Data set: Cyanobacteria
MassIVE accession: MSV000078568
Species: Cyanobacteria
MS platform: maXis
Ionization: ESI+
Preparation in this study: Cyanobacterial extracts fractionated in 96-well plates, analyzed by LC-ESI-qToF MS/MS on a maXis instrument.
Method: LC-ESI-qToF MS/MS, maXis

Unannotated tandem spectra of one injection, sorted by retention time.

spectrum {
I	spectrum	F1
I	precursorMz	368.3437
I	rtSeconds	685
# mass	Height
326.3427	100
282.3170	94
301.1736	70
283.3217	36
309.3371	28
308.3283	27
327.3426	26
252.8809	24
313.3299	22
324.3223	21
207.1096	18
184.8821	14
197.1134	13
345.0900	12
}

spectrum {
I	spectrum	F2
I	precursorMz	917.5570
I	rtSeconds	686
# mass	Height
639.2806	100
579.2654	97
226.9497	94
580.2623	89
565.2477	73
885.5397	68
607.2524	63
552.2662	62
553.2762	55
608.2537	55
609.2740	52
886.5469	51
253.1642	50
494.5667	50
}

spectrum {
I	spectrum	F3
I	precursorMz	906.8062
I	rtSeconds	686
# mass	Height
226.9521	100
634.8767	31
430.9075	26
904.5753	25
362.9287	25
770.8422	23
702.8640	22
158.9651	20
661.3073	20
498.9008	15
430.9166	15
575.2623	15
515.2446	13
227.9545	13
}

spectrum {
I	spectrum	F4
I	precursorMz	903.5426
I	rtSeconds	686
# mass	Height
226.9530	100
362.9261	31
430.9129	29
702.8677	24
770.8497	23
634.8797	20
576.2676	18
575.2613	18
661.3043	18
663.2948	14
516.2519	13
294.9431	13
662.3156	12
899.5186	11
}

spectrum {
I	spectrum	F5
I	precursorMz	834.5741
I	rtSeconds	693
# mass	Height
226.9520	100
430.9100	19
566.8972	18
362.9243	18
158.9624	11
702.8617	10
634.8769	9
466.3279	8
831.6776	8
758.2695	8
143.0697	7
823.8470	7
825.5789	7
414.7654	7
}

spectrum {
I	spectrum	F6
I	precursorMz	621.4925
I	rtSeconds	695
# mass	Height
279.1923	100
280.1966	21
618.5746	9
619.4224	8
158.9632	8
90.9792	7
226.9491	7
184.8839	7
281.1894	6
366.3277	6
225.1878	6
340.3540	6
311.3056	6
282.3119	5
}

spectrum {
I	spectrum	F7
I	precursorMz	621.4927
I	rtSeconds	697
# mass	Height
279.1924	100
280.1956	18
365.3048	4
619.4513	2
226.9555	2
619.5086	2
281.1956	2
362.9288	1
216.9242	1
312.2912	1
158.9607	1
618.5341	1
340.3505	1
472.9010	1
}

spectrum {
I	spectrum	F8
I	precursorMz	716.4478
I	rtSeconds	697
# mass	Height
226.9504	100
158.9661	95
379.9197	92
430.9087	78
362.9293	70
574.0790	64
660.8021	56
664.4346	56
250.8788	55
428.3114	54
583.8991	54
686.5168	54
578.4986	53
713.3231	53
}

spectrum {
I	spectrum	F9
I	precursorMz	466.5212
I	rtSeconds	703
# mass	Height
226.9518	100
464.5183	89
228.9524	64
464.2245	55
229.9632	51
367.9316	51
330.9976	50
242.1947	49
269.3009	44
286.0345	44
364.4428	44
298.3051	43
362.9253	42
367.0426	42
}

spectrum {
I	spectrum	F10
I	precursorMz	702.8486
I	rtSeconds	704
# mass	Height
226.9493	100
362.9244	66
430.9132	56
158.9640	43
498.9016	28
431.9182	26
634.8696	24
363.9260	18
566.8839	15
567.8907	15
294.9718	14
379.9222	12
466.5496	12
569.4034	10
}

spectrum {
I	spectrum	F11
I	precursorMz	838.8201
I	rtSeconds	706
# mass	Height
226.9508	100
702.8586	29
158.9628	26
634.8777	22
566.8821	22
362.9243	18
430.9128	18
498.9033	15
294.9344	9
703.8632	8
431.0091	7
567.8912	7
770.8610	7
835.6791	7
}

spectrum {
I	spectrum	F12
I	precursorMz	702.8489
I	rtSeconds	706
# mass	Height
226.9522	100
158.9647	91
430.9111	66
362.9246	46
498.9009	38
227.9539	19
363.9255	15
634.8910	11
700.6656	11
310.1700	11
408.3689	11
246.1849	11
295.0853	10
382.3867	10
}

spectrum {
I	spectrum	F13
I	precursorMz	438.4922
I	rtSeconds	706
# mass	Height
214.2645	100
373.1490	78
244.2895	74
175.0384	73
226.2562	69
301.1679	69
301.1786	67
}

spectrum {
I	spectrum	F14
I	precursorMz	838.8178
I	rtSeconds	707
# mass	Height
226.9498	100
566.8882	31
702.8627	31
430.9106	26
362.9307	24
498.9043	16
158.9621	14
294.9424	13
770.8450	10
432.8953	8
836.5768	8
769.4956	8
155.0692	8
301.1300	7
}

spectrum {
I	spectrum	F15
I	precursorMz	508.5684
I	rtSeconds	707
# mass	Height
506.5602	100
209.0237	50
276.1505	45
441.2940	45
242.2499	43
372.1730	43
505.5210	40
256.2644	39
312.3224	39
395.8925	38
443.3058	38
172.1176	37
257.2583	36
474.2908	35
}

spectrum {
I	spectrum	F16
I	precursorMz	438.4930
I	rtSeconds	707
# mass	Height
399.0074	100
301.2198	84
390.8594	72
436.2686	59
185.8954	56
301.0782	56
301.1905	56
332.9660	55
399.1943	55
}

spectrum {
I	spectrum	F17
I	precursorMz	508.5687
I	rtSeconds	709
# mass	Height
301.1736	100
158.9677	64
313.1819	64
226.9488	59
443.1475	56
256.3039	53
284.2941	51
116.0520	48
438.5048	48
371.1606	46
430.9149	45
256.2701	44
488.5235	44
242.2535	43
}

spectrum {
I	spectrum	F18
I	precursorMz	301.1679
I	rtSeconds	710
# mass	Height
194.8644	100
117.0727	97
233.1128	97
130.9717	88
212.2362	87
299.1362	82
156.8542	77
265.1882	77
267.1690	77
203.0419	68
187.0808	67
241.1365	63
185.8931	58
252.8763	58
}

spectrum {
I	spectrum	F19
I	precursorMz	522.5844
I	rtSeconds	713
# mass	Height
520.8265	100
389.0397	24
321.0242	19
519.8115	19
520.0910	16
227.0636	16
159.0419	15
331.0060	14
363.1017	12
248.1229	11
519.5942	11
205.1940	11
270.2325	11
264.1149	11
}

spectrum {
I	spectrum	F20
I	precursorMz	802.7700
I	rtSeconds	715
# mass	Height
227.0603	100
363.0988	37
499.1416	27
431.1248	25
159.0366	22
432.1129	13
801.0268	12
500.1384	10
703.2221	10
635.1708	10
215.2438	10
625.1531	10
243.0405	9
493.3078	9
}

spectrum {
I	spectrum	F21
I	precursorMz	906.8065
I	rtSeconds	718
# mass	Height
227.0620	100
703.2056	52
771.2240	52
363.1052	45
567.1643	40
635.1891	35
431.1222	27
499.1445	20
839.2513	19
159.0402	14
704.2131	11
905.0139	11
904.0177	10
905.0999	10
}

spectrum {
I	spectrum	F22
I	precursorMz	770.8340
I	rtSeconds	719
# mass	Height
227.0617	100
431.1239	61
499.1448	61
363.1032	44
567.1628	40
635.1834	37
159.0409	30
295.0841	17
636.1924	11
768.9984	9
703.2003	8
568.1595	8
633.8223	8
632.8150	8
}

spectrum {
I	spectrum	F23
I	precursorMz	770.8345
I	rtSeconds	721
# mass	Height
227.0610	100
431.1226	59
499.1468	52
363.1032	46
567.1657	23
635.1824	21
159.0410	17
295.0824	14
703.1969	12
227.1339	8
568.1617	7
364.1107	7
432.1293	6
569.1732	6
}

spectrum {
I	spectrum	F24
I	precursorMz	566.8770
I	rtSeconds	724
# mass	Height
363.1028	100
227.0601	65
431.1232	43
159.0409	41
295.0814	31
228.0674	10
520.8380	9
499.1449	9
564.5790	8
303.0406	8
500.1713	7
91.0217	7
521.8210	6
431.4740	6
}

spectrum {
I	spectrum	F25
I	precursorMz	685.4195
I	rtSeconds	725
# mass	Height
227.0603	100
159.0415	42
431.1208	29
682.8632	29
521.8668	24
547.3943	22
194.2059	21
295.0881	21
237.2375	21
467.7537	21
287.2883	20
267.2426	20
152.1658	19
396.9804	19
}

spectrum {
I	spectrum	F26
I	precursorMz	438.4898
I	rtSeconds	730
# mass	Height
301.1769	100
226.9478	49
202.9739	32
285.3012	32
394.2676	32
158.9652	31
182.1886	31
371.0421	29
315.1470	29
221.1071	28
436.3570	27
436.1159	27
302.1772	26
118.9712	25
}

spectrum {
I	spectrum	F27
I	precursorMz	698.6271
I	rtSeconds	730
# mass	Height
226.9513	100
430.9146	55
158.9638	47
698.6370	35
362.9228	27
566.8919	26
498.8980	13
201.0531	13
317.2210	11
176.0647	9
294.9268	9
433.2692	9
322.9218	9
391.2737	9
}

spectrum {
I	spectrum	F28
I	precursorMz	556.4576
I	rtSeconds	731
# mass	Height
352.8901	100
226.9492	88
366.9050	44
430.9270	44
201.0359	36
536.5574	35
554.3698	35
149.0152	34
254.2793	34
553.3720	34
498.2758	33
554.5128	32
226.2475	31
554.7213	30
}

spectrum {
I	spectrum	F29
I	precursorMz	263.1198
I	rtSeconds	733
# mass	Height
261.1297	100
211.8531	16
219.8637	15
153.0484	12
242.8687	12
194.0951	12
}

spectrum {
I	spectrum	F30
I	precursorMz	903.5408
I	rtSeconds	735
# mass	Height
226.9512	100
634.8679	34
362.9305	26
158.9632	23
770.8519	23
430.9069	20
547.2639	19
634.9254	18
566.8923	18
575.2649	15
498.9010	15
765.4886	12
218.0015	12
541.2708	12
}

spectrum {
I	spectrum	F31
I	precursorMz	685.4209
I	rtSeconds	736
# mass	Height
226.9493	100
587.4981	92
362.9255	82
430.9190	72
216.9342	69
379.3437	64
388.8461	63
249.1085	62
566.8989	62
240.0971	55
673.7827	55
683.7803	53
552.3315	51
502.8852	49
}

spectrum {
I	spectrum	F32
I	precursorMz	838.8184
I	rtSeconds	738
# mass	Height
226.9530	100
566.8882	54
702.8670	45
158.9644	33
362.9320	20
430.9162	17
634.8810	16
567.9161	14
498.8923	13
704.8690	12
178.0331	11
310.2806	10
175.1286	10
175.0816	10
}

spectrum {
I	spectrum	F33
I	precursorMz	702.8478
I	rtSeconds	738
# mass	Height
226.9509	100
430.9151	99
158.9645	48
362.9275	44
566.8826	24
699.6407	20
498.8957	18
227.9547	13
700.6467	13
699.6003	12
700.5812	11
136.0569	10
663.4378	10
634.8682	9
}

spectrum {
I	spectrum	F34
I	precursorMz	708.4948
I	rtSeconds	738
# mass	Height
495.2693	100
663.4539	100
551.3284	64
664.4614	48
552.3319	33
607.3887	31
439.2023	28
226.9518	23
496.2703	18
497.2783	18
437.1524	17
665.4490	17
553.3434	15
669.4547	14
}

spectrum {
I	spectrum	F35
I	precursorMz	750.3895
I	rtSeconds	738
# mass	Height
709.3847	100
710.3848	71
685.4371	55
711.3761	51
712.3868	44
686.4360	29
226.9459	14
430.9113	10
693.3558	10
696.3713	9
158.9676	8
694.3503	8
747.8254	7
695.3560	6
}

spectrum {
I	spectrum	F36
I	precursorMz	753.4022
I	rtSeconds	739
# mass	Height
709.3804	100
685.4344	99
711.3764	77
710.3856	52
686.4335	40
712.3833	27
713.3837	22
687.4419	19
693.3469	15
226.9516	10
430.9019	8
694.3605	8
243.9433	7
688.4626	7
}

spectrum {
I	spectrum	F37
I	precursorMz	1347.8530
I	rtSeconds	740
# mass	Height
685.4363	100
686.4399	57
1347.8691	22
687.4412	14
688.4536	9
566.8692	7
226.9510	4
726.4520	4
702.8715	3
685.5951	3
849.8954	3
732.8265	3
686.5988	3
690.5340	3
}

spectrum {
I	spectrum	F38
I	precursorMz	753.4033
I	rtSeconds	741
# mass	Height
709.3796	100
685.4348	74
711.3784	69
710.3845	65
712.3820	38
686.4357	34
713.3762	11
687.4343	7
226.9505	7
750.4062	6
751.4141	5
688.4393	5
653.3192	4
751.5809	4
}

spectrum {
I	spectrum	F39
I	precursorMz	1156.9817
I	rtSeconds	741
# mass	Height
494.5628	100
495.5659	77
498.9011	20
226.9525	18
430.9100	12
362.9310	10
685.4385	9
496.5650	7
1088.7338	5
227.9597	5
491.3902	5
1002.8187	5
566.8995	5
1058.7919	5
}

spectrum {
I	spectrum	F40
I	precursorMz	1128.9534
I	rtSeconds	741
# mass	Height
466.5337	100
467.5360	54
226.9514	17
468.5367	10
469.5461	7
362.9273	5
685.4366	5
441.3089	5
702.9249	4
288.1008	4
686.4497	4
158.9586	4
243.0993	4
590.3338	4
}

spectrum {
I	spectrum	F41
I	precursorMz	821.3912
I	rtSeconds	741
# mass	Height
685.4315	100
686.4359	55
161.1042	25
226.9502	22
687.4420	22
158.9613	12
362.9292	11
687.6215	9
688.0234	9
298.9246	9
713.8373	8
726.4654	8
164.1456	8
339.1502	8
}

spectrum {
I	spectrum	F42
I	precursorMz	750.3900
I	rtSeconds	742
# mass	Height
709.3760	100
711.3782	54
710.3786	51
685.4314	19
712.3788	18
686.4409	8
226.9480	6
713.3840	5
693.3452	3
430.9163	2
362.9254	2
695.3519	1
654.3049	1
687.4417	1
}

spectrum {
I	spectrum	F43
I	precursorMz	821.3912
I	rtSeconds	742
# mass	Height
685.4320	100
226.9514	59
686.4421	37
158.9627	24
687.4357	20
158.1175	17
819.5865	16
430.9109	14
164.1429	14
161.1079	13
498.8975	12
502.9011	12
409.9705	11
744.5671	11
}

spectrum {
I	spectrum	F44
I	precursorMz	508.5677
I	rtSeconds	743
# mass	Height
226.9457	100
506.5438	86
441.2958	70
158.9646	62
393.2193	57
406.4037	57
257.2004	52
372.1839	50
460.8838	50
227.0888	49
238.9584	49
311.9315	49
388.8506	49
439.1577	49
}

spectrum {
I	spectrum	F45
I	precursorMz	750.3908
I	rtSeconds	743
# mass	Height
709.3799	100
711.3794	47
710.3830	45
712.3806	18
685.4344	7
750.3999	4
713.3812	4
693.3457	3
695.3469	2
746.8440	2
694.3506	2
226.9505	2
686.4344	1
714.3869	1
}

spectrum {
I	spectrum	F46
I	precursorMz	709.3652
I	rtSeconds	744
# mass	Height
663.4529	100
664.4523	96
495.2615	83
496.2659	50
551.3221	37
437.1618	33
552.3326	31
665.4479	31
607.3830	29
496.5584	28
226.9497	24
243.9337	22
497.2656	22
705.4523	22
}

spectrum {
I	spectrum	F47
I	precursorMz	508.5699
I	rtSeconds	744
# mass	Height
301.1749	100
224.9707	78
256.2728	71
409.7255	71
226.9447	68
441.2089	68
257.3063	67
439.1562	67
270.3171	65
505.5165	65
284.3273	63
487.9596	60
447.9149	57
506.5529	48
}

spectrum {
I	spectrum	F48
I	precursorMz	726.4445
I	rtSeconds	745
# mass	Height
685.4351	100
686.4371	51
687.4407	12
688.4376	4
689.4473	2
216.9198	2
226.9577	2
683.8079	2
703.4529	1
330.3061	1
264.8964	1
685.8913	1
359.3235	1
430.9229	1
}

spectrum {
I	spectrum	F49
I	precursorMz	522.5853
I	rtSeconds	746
# mass	Height
520.5799	100
226.9467	74
519.3470	43
270.3138	38
158.9660	35
320.8586	35
430.9069	32
362.9261	32
506.4952	31
461.3786	29
417.1703	28
135.0012	26
216.9184	24
243.9526	24
}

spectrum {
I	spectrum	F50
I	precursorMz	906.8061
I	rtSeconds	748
# mass	Height
226.9513	100
770.8464	45
903.5594	38
702.8587	33
634.8732	29
362.9239	29
904.5611	26
885.5552	19
430.9147	17
566.8869	10
853.5070	10
886.5537	9
158.9643	9
825.5161	9
}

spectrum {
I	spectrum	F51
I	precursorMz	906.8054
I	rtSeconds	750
# mass	Height
226.9531	100
362.9279	43
702.8622	27
430.9170	25
770.8486	22
903.5665	20
634.8799	18
885.5534	18
825.5383	17
566.8905	16
200.9553	13
158.9640	12
827.5336	11
631.2589	10
}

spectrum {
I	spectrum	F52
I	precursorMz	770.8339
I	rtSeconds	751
# mass	Height
226.9469	100
498.8898	76
430.9032	58
566.8741	53
362.9179	49
158.9602	32
634.8563	27
702.8443	18
499.8865	18
417.0043	12
500.8921	10
294.9314	10
636.8616	9
431.9033	7
}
